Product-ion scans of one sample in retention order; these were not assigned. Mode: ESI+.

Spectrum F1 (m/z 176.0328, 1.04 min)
50-100%: [146.0349 / 174.0410]
15-50%: [164.0454]
0-15%: [148.0392 / 120.0240 / 119.9743 / 136.0053 / 125.0861 / 132.9469 / 65.9375]

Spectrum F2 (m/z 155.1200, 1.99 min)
50-100%: [112.0757]
15-50%: [137.1074]
0-15%: [120.0235 / 138.0914 / 114.0913 / 96.0806 / 113.9635 / 109.1011 / 138.0662 / 92.9667]

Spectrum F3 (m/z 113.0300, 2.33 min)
50-100%: [96.0807]
0-15%: [95.0490 / 57.0207 / 98.9190 / 60.0443 / 87.9282 / 87.0806 / 73.0591 / 82.9829 / 57.9834]

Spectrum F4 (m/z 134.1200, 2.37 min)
50-100%: [116.1070]
15-50%: [72.0807 / 126.0437]
0-15%: [120.0236 / 115.9394 / 85.0760 / 89.9635 / 86.0837 / 88.0758]

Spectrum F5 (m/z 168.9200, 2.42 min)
50-100%: [120.0236 / 125.9736]
15-50%: [152.0943 / 127.0391 / 151.0866]
0-15%: [139.9530 / 136.0637 / 127.1311 / 151.1120 / 150.9141]

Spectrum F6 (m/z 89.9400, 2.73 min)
50-100%: [77.9987 / 82.9965 / 87.0040]
15-50%: [71.0685]
0-15%: [68.9934 / 72.0446 / 58.9038]

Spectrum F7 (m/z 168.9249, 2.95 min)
50-100%: [125.9736 / 168.9250]
15-50%: [120.0236]
0-15%: [150.9143 / 152.0945 / 151.0864 / 127.0391 / 139.9529 / 151.0753 / 129.0531]

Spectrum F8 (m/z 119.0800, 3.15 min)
50-100%: [74.9527 / 100.9322]
15-50%: [91.0542 / 64.0774 / 82.9674 / 104.8747 / 70.8794]
0-15%: [51.0547 / 62.0843]

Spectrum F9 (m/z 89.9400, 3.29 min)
50-100%: [77.9986 / 82.9965]
15-50%: [87.0039]
0-15%: [72.0443 / 68.9935 / 79.9268 / 70.0846 / 65.9951 / 54.0356 / 86.9006]

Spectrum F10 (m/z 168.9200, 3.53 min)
50-100%: [125.9736]
15-50%: [120.0236]
0-15%: [152.0945 / 150.9144 / 139.9529 / 127.0392 / 151.0870 / 151.0753 / 151.0619 / 123.0801]

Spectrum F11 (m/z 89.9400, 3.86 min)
50-100%: [77.9987 / 82.9965]
15-50%: [87.0040]
0-15%: [68.9934 / 72.0445 / 73.0523 / 81.9134]

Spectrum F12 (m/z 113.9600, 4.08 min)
50-100%: [87.0553 / 72.0808]
15-50%: [81.0919 / 74.0470 / 54.0036 / 110.0559 / 62.9891 / 106.0665 / 95.0167 / 88.0316]

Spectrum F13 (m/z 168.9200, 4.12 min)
50-100%: [125.9737 / 120.0236]
0-15%: [150.9145 / 152.0944 / 138.0340 / 127.0390 / 139.9527 / 151.0754 / 126.9767 / 136.0636]

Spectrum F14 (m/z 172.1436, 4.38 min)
50-100%: [120.0236]
15-50%: [155.1181]
0-15%: [154.0612 / 130.9663 / 138.0342 / 155.9905 / 121.0077 / 112.9558 / 145.0606 / 148.9765]

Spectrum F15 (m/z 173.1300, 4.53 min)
50-100%: [155.0703]
15-50%: [120.0236 / 155.1179 / 114.0913 / 111.0440]
0-15%: [86.0838 / 112.0757 / 156.1020 / 87.0916 / 131.9503]

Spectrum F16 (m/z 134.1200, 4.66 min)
50-100%: [116.1070]
15-50%: [72.0807]
0-15%: [120.0236 / 106.9919 / 116.9763 / 90.0799]

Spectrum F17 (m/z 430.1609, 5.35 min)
50-100%: [385.1032]
15-50%: [320.9192 / 318.9225]
0-15%: [384.7659 / 413.0759 / 368.0745 / 342.0193 / 402.7741 / 251.7387 / 351.7750]

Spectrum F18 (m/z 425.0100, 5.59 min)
50-100%: [406.8362 / 173.0471]
15-50%: [171.0491 / 326.9272 / 344.9374 / 406.8944]
0-15%: [298.0310 / 189.1432 / 126.9817 / 321.7438]

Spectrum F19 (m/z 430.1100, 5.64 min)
50-100%: [385.1031]
15-50%: [331.7964 / 384.7657 / 320.9200 / 318.9224 / 347.8478]
0-15%: [342.0179 / 384.7265 / 386.8390 / 368.8842]

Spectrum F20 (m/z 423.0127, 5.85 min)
50-100%: [171.0492 / 173.0472]
15-50%: [404.8472]
0-15%: [298.0315 / 383.0634 / 324.8798 / 296.0338 / 344.4125 / 121.9372 / 187.9608]

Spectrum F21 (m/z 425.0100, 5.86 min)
50-100%: [173.0472 / 397.0349 / 353.0449 / 396.0498 / 381.0397]
15-50%: [406.8358 / 171.0493 / 325.0496 / 407.0871 / 354.0381]

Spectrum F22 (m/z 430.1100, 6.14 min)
50-100%: [385.1035]
15-50%: [413.0768]
0-15%: [368.0767 / 386.8353 / 404.8464 / 320.9207 / 412.0631 / 412.0470 / 350.8769 / 385.2029]

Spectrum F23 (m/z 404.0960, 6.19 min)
50-100%: [386.8361 / 324.8804]
15-50%: [359.0594 / 385.8388]
0-15%: [323.8834 / 358.9243 / 386.4220 / 338.1076 / 147.8633 / 124.9930]

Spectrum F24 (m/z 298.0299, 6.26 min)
50-100%: [218.9892]
15-50%: [280.8737 / 279.8969]
0-15%: [253.1282 / 217.9813 / 140.0708 / 219.9926 / 252.8499 / 253.1650 / 269.8582]

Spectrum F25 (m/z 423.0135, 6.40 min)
50-100%: [404.8472 / 171.0493]
15-50%: [173.0472 / 324.8809]
0-15%: [298.0321 / 110.8970 / 383.8471 / 321.1429 / 123.1397 / 272.2821]

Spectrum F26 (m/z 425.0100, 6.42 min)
50-100%: [173.0472 / 171.0493]
15-50%: [406.8350]
0-15%: [298.0314 / 326.9270 / 300.0298 / 344.9381 / 301.8733 / 222.2701 / 261.9962]

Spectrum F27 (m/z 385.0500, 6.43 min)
50-100%: [368.0769]
15-50%: [367.0927]
0-15%: [350.0664 / 366.0607 / 367.0660 / 349.0833 / 322.0336 / 340.0461 / 340.0816 / 366.8968]

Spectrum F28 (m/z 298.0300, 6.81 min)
50-100%: [218.9890]
15-50%: [279.8968 / 253.1282 / 280.8734 / 140.0708]
0-15%: [269.8581 / 253.1648 / 217.9811 / 219.9924 / 269.9108]

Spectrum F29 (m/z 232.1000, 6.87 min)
50-100%: [204.0444]
15-50%: [161.9550 / 188.9841 / 144.0767]
0-15%: [176.0499 / 214.1441 / 146.0922 / 205.0479 / 80.0494 / 214.9640]

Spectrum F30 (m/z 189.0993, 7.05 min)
50-100%: [129.1024]
15-50%: [172.0798 / 144.1020 / 171.1494]
0-15%: [143.1176 / 164.8543 / 116.1142 / 163.2057 / 88.9573 / 122.8424]

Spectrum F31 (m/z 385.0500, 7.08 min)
50-100%: [368.0766]
15-50%: [367.0922 / 366.8964]
0-15%: [350.0674 / 292.9908 / 367.0661 / 174.0562 / 181.7994 / 121.0330 / 239.1605]

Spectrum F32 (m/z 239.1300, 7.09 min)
50-100%: [222.1071 / 99.0634]
15-50%: [98.0601 / 220.9826]
0-15%: [99.0570 / 133.0865 / 222.0754 / 220.9066 / 195.0025 / 139.0583]

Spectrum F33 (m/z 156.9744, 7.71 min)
50-100%: [138.9638 / 156.9743 / 120.0236]
0-15%: [138.0342 / 113.9637 / 113.1074 / 85.0397 / 130.0079 / 115.0333 / 85.0758]

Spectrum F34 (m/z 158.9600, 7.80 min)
50-100%: [140.9528 / 158.9633]
15-50%: [120.0236]
0-15%: [132.0236 / 138.0342 / 118.0080 / 150.0341 / 136.0186 / 96.9609 / 103.0290]

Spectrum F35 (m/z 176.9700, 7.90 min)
50-100%: [148.0506 / 120.0236]
15-50%: [133.0397 / 106.0287]
0-15%: [120.0556 / 149.0345 / 149.0540 / 121.0397 / 131.0240 / 138.0342]

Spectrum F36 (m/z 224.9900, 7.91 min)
50-100%: [206.9746]
15-50%: [120.0237]
0-15%: [140.1070 / 138.0343 / 147.0442 / 105.0334 / 206.9333 / 215.9471 / 202.9573 / 207.0450]

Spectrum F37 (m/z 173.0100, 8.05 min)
50-100%: [155.0033 / 173.0138 / 120.0237]
15-50%: [155.0703]
0-15%: [154.8612 / 138.0342 / 111.0441 / 129.0239 / 131.9503 / 130.0079]

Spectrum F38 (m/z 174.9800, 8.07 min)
50-100%: [120.0236]
15-50%: [157.0076]
0-15%: [138.0343 / 157.9830 / 147.0148 / 157.0189 / 118.0079 / 165.0251 / 136.0184 / 156.9692]

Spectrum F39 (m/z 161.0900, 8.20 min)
50-100%: [101.0709]
15-50%: [120.0237]
0-15%: [138.9520 / 142.9486 / 138.0342 / 133.0649 / 147.9572 / 142.9920 / 143.0397 / 140.9527]

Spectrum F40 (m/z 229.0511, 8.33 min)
50-100%: [120.0236]
15-50%: [184.9791 / 211.0408 / 210.9452 / 229.0512]
0-15%: [211.0293 / 201.0451 / 202.9897 / 138.0342 / 156.9695]

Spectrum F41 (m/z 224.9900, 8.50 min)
50-100%: [206.9746]
15-50%: [120.0236]
0-15%: [140.1070 / 147.0441 / 105.0334 / 122.0964 / 138.0343 / 181.9776 / 157.9773 / 182.0560]

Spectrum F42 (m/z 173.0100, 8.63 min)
50-100%: [155.0032 / 173.0137]
15-50%: [120.0236 / 155.0703]
0-15%: [111.0440 / 131.9505 / 138.0341 / 154.8610 / 129.0239 / 145.0187]

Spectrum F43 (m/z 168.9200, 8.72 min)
50-100%: [120.0236]
15-50%: [141.0659 / 127.0083 / 123.9480 / 125.9736]
0-15%: [140.9528 / 138.0342 / 158.9633 / 152.0342 / 124.1121]

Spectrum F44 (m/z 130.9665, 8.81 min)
50-100%: [112.9559 / 120.0236]
15-50%: [130.9664 / 103.0290]
0-15%: [86.0181 / 89.9399 / 84.0443 / 119.9511 / 93.0447 / 110.0023]

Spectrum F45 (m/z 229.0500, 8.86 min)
50-100%: [120.0236 / 211.0407]
15-50%: [184.9791 / 210.9453 / 229.0512 / 201.0450 / 108.0443 / 211.0294]
0-15%: [138.0342 / 210.9330]

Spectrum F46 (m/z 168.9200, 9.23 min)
50-100%: [120.0236]
15-50%: [141.0659 / 125.9736 / 123.9481]
0-15%: [124.0757 / 127.0082 / 140.9527 / 158.9633 / 142.0080 / 138.0342]

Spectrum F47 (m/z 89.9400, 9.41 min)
50-100%: [77.9987 / 82.9965]
15-50%: [87.0039 / 72.0807]
0-15%: [68.9933 / 71.8870 / 52.9301 / 70.9766 / 55.0518 / 60.0751]

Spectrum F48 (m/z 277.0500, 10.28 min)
50-100%: [260.0215 / 138.1026]
15-50%: [259.0265 / 139.1104 / 231.9795 / 231.9900]
0-15%: [234.0424 / 217.0158 / 234.0058 / 195.1241]

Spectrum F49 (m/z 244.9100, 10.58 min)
50-100%: [165.9923 / 163.9944]
15-50%: [209.1649]
0-15%: [227.1755 / 85.0760 / 227.8842 / 199.9617 / 120.0237 / 147.0428 / 210.1683]

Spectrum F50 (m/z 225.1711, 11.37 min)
50-100%: [180.1131]
15-50%: [120.0237 / 147.0442]
0-15%: [143.1179 / 196.9617 / 179.9106 / 105.0335 / 207.1490 / 194.9402 / 197.0965]

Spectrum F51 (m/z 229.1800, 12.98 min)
50-100%: [211.1716]
15-50%: [209.1648]
0-15%: [120.0233 / 136.0048 / 211.0481 / 222.9473 / 126.1279 / 57.8943 / 193.9813 / 204.9844]

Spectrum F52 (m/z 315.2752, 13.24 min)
50-100%: [227.1754]
15-50%: [120.0235]
0-15%: [297.1396 / 193.2071 / 201.8988 / 282.1461 / 247.2543 / 177.1059 / 146.1714 / 171.8890]

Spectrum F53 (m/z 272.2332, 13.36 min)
50-100%: [229.9810 / 230.9889]
15-50%: [255.1341]
0-15%: [195.0890 / 228.0025 / 229.0954 / 257.0050 / 120.0236 / 228.1223 / 167.0944]

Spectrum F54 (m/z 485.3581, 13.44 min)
50-100%: [302.1962 / 303.1996]
15-50%: [425.3093]
0-15%: [424.3059 / 184.1696 / 185.1729 / 386.2729 / 385.2703 / 468.3513]

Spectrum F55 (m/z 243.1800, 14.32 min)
50-100%: [123.1169 / 193.1385]
15-50%: [196.9535 / 226.1438 / 225.1594 / 197.9613 / 215.1514]
0-15%: [225.9768 / 181.9297 / 120.0236]

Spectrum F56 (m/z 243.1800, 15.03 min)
50-100%: [123.1168 / 193.1385 / 196.9535]
15-50%: [226.1437 / 197.9614 / 225.9772 / 215.1517 / 225.1601 / 227.9356]
0-15%: [181.9299]

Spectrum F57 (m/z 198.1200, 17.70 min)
50-100%: [180.1495 / 169.9300]
15-50%: [111.0917 / 154.1337 / 195.9458 / 193.9300 / 181.0971]
0-15%: [170.9142 / 153.1011 / 177.9351]

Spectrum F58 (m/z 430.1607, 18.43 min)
50-100%: [385.1031]
15-50%: [320.9193]
0-15%: [368.0767 / 318.9214 / 342.0182 / 208.9531 / 360.0293 / 120.0238 / 143.0539 / 206.9604]

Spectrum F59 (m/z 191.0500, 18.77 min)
50-100%: [145.9900]
15-50%: [144.9821 / 129.9586 / 116.9872]
0-15%: [175.0488 / 119.0029 / 175.9641 / 146.9976 / 120.0235 / 162.9567]

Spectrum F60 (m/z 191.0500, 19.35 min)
50-100%: [145.9900 / 144.9821]
15-50%: [129.9586 / 116.9871]
0-15%: [175.0489 / 119.0027 / 164.0003 / 175.9637 / 146.9977 / 162.9561]

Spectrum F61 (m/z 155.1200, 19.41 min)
50-100%: [112.0757]
15-50%: [137.1074]
0-15%: [138.0744 / 114.0915 / 120.0233 / 138.8232 / 108.9314 / 58.9774 / 112.0186 / 55.0105]

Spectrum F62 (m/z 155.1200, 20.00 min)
50-100%: [112.0757]
15-50%: [137.1075]
0-15%: [138.0741 / 136.0051 / 114.0912 / 140.1584 / 120.0231 / 95.0511 / 100.1112 / 95.9079]

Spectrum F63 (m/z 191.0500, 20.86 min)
50-100%: [145.9899]
15-50%: [144.9823 / 129.9586 / 116.9871]
0-15%: [175.0488 / 119.0029 / 146.9978 / 175.9644 / 162.9923 / 145.0270]

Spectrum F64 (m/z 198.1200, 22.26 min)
50-100%: [153.1023 / 180.1495]
15-50%: [169.9301 / 154.1340 / 195.9457 / 111.0918]
0-15%: [181.0972 / 193.9300 / 154.0974 / 170.9140]

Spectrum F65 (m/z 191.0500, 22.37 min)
50-100%: [145.9899]
15-50%: [144.9821 / 129.9586 / 116.9872]
0-15%: [175.0487 / 119.0028 / 175.9639 / 164.0004 / 146.9981 / 145.0271]

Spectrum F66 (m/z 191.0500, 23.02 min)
50-100%: [145.9900]
15-50%: [144.9821 / 129.9586 / 116.9871]
0-15%: [175.0489 / 119.0028 / 175.9638 / 146.9977 / 164.0003 / 162.9925]

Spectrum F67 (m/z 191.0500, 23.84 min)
50-100%: [145.9899 / 144.9821 / 129.9586]
15-50%: [116.9872 / 175.0490]
0-15%: [175.9641 / 119.0028 / 146.9977 / 164.0000 / 162.9923]

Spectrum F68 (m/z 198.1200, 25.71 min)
50-100%: [180.1496 / 169.9301]
15-50%: [153.1022 / 154.1339 / 111.0917 / 195.9455]
0-15%: [193.9305 / 181.0969 / 170.9142 / 177.9345]

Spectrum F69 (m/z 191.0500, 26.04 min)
50-100%: [145.9900 / 129.9586]
15-50%: [144.9821 / 116.9872 / 175.0488]
0-15%: [119.0029 / 146.9978 / 175.9642 / 162.9925 / 164.0003]

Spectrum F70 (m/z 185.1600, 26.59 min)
50-100%: [141.1387]
15-50%: [142.1227]
0-15%: [168.1384 / 128.1070 / 108.0128 / 130.9424 / 50.9755 / 90.0246 / 50.0341 / 138.8946]

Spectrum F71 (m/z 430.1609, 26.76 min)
50-100%: [385.1031 / 320.9190]
15-50%: [318.9223]
0-15%: [342.0176 / 368.0773 / 210.9501 / 208.9531 / 413.0782 / 319.9249 / 341.0182]

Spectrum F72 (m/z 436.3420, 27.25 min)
50-100%: [391.2845]
15-50%: [344.1549 / 337.2322]
0-15%: [418.1911 / 324.9138 / 362.1664 / 418.3255 / 336.2285 / 322.9148 / 226.1899]

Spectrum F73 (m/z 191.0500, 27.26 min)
50-100%: [145.9899]
15-50%: [129.9586 / 144.9820 / 116.9872]
0-15%: [175.0487 / 119.0029 / 175.9642 / 146.9980 / 162.9922 / 162.9559]

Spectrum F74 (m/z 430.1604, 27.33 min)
50-100%: [385.1031]
15-50%: [320.9192 / 318.9220]
0-15%: [368.0753 / 208.9534 / 342.0180 / 210.9501 / 158.9105 / 148.8623 / 385.2064]

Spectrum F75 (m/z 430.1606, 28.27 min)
50-100%: [385.1029]
15-50%: [320.9193 / 318.9222]
0-15%: [368.0758 / 342.0181 / 413.0787 / 208.9528 / 341.0192 / 270.7853 / 213.2420]

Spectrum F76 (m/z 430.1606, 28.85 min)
50-100%: [385.1031]
15-50%: [320.9192]
0-15%: [318.9222 / 368.0769 / 342.0171 / 413.0770 / 423.9346 / 243.8342 / 303.0033 / 417.9992]

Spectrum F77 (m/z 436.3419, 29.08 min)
50-100%: [391.2845]
15-50%: [337.2313 / 336.2278 / 418.3263]
0-15%: [226.1914 / 227.1949 / 417.3214 / 337.9721 / 324.9141 / 209.1659]

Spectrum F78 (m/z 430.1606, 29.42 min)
50-100%: [385.1031]
15-50%: [320.9189 / 318.9223]
0-15%: [368.0765 / 342.0180 / 208.9531 / 385.2439 / 413.0763 / 319.9258 / 210.9502]

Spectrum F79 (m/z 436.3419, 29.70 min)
50-100%: [391.2844]
15-50%: [337.2314 / 336.2282]
0-15%: [418.3266 / 226.1916 / 227.1949 / 209.1656 / 210.1486 / 322.9154 / 417.3201]

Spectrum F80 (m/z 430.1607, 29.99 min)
50-100%: [385.1031]
15-50%: [320.9192 / 318.9219]
0-15%: [368.0775 / 208.9530 / 413.0770 / 342.0190 / 319.9255 / 385.2411 / 210.9517]

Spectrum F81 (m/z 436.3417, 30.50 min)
50-100%: [391.2843]
15-50%: [337.2320 / 336.2287 / 418.3256 / 226.1913]
0-15%: [227.1956 / 322.9158 / 210.1693 / 209.1643 / 324.9128]

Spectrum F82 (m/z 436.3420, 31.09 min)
50-100%: [337.2316 / 391.2849 / 336.2280]
15-50%: [418.3260 / 226.1913 / 227.1947 / 209.1646]
0-15%: [210.1486 / 210.1684 / 139.8262]

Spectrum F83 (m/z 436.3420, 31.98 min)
50-100%: [337.2317 / 391.2848 / 336.2282]
15-50%: [226.1915 / 418.3259 / 227.1949 / 209.1652]
0-15%: [417.3223 / 210.1488 / 322.9161]

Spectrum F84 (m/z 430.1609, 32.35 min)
50-100%: [385.1030]
15-50%: [320.9190 / 385.2428 / 318.9222 / 413.0768]
0-15%: [342.0182 / 368.0764 / 208.9532 / 319.9251 / 360.0288]

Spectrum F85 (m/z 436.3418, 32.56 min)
50-100%: [337.2315 / 336.2282]
15-50%: [391.2846 / 418.3260 / 226.1914 / 227.1947 / 209.1651]
0-15%: [417.3225 / 210.1488 / 324.9128]

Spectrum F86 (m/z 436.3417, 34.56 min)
50-100%: [337.2317 / 336.2281 / 226.1915 / 418.3260]
15-50%: [227.1949 / 209.1648 / 417.3223 / 210.1489]
0-15%: [210.1683 / 391.2834]

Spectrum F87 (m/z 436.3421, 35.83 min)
50-100%: [337.2315 / 336.2282 / 226.1914]
15-50%: [418.3260 / 227.1949 / 209.1649 / 417.3220 / 210.1489]
0-15%: [210.1682 / 211.1519]

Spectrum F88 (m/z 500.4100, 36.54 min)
50-100%: [482.3058]
15-50%: [464.2953 / 456.3264 / 338.2158 / 383.2370]
0-15%: [355.2417 / 337.2118 / 446.2855 / 455.2960 / 382.2355]

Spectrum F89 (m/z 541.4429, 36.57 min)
50-100%: [453.3457]
15-50%: [523.3346]
0-15%: [486.3386 / 201.1033 / 523.1162 / 483.3204 / 455.3202 / 465.3098 / 466.3130 / 383.2386]

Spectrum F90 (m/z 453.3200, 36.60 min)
50-100%: [435.3350]
0-15%: [336.2298 / 209.1659 / 226.1926 / 210.1499 / 417.3245 / 343.3082 / 326.2818 / 335.2459]

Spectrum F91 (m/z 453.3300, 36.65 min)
50-100%: [435.3353]
0-15%: [336.2299 / 209.1660 / 226.1927 / 210.1500 / 417.3249 / 343.3085 / 326.2821 / 335.2459 / 436.3399]

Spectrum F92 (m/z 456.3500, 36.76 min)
50-100%: [437.3393 / 456.3521]
15-50%: [210.1683 / 338.2345]
0-15%: [209.1649 / 337.2318 / 211.1715 / 419.3290 / 227.1949 / 226.1915]

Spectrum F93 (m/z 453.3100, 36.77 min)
50-100%: [435.3330]
0-15%: [336.2282 / 209.1649 / 226.1915 / 210.1489 / 417.3226 / 343.3066 / 326.2802]

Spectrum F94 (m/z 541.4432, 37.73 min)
50-100%: [201.1024 / 523.1132]
15-50%: [453.3447]
0-15%: [524.1198 / 506.1033 / 435.9499 / 220.7639 / 262.8923 / 202.1061 / 430.1105]

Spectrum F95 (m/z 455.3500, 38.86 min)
50-100%: [436.3362]
15-50%: [437.3393 / 455.3497 / 209.1649 / 210.1683 / 337.2317]
0-15%: [336.2282 / 418.3258 / 226.1914 / 227.1949]

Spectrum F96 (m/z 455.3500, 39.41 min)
50-100%: [436.3362 / 437.3393]
15-50%: [455.3499 / 209.1649 / 210.1683 / 337.2317]
0-15%: [226.1915 / 336.2281 / 227.1948 / 338.2343]

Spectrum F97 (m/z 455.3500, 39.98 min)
50-100%: [436.3364 / 437.3394]
15-50%: [209.1649 / 210.1683 / 455.3499 / 337.2318]
0-15%: [226.1915 / 227.1949 / 336.2281 / 338.2345]

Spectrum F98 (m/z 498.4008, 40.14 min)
50-100%: [481.3385]
0-15%: [337.2123 / 355.2224 / 255.1706 / 481.1010 / 411.1660 / 471.3528 / 454.3464 / 453.3392 / 463.3268]

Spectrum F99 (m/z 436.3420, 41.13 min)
50-100%: [336.2281]
15-50%: [226.1915 / 337.2316 / 418.3435 / 417.3223 / 209.1649 / 210.1488]
0-15%: [227.1949 / 436.3364 / 210.1683]

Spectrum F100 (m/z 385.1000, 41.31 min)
50-100%: [368.0765 / 353.2070]
0-15%: [367.0919 / 334.7278 / 234.1772 / 277.0028 / 350.0648 / 335.2301 / 367.2228 / 243.1709]

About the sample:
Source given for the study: environmental samples
Instrument: LTQ Orbitrap Velos Pro
Sample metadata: material: stream water; time: day 28; health: hydraulic fracturing impacted; setting: Laurel stream; microcosm type: abiotic; treatment: DBNPA biocide
Data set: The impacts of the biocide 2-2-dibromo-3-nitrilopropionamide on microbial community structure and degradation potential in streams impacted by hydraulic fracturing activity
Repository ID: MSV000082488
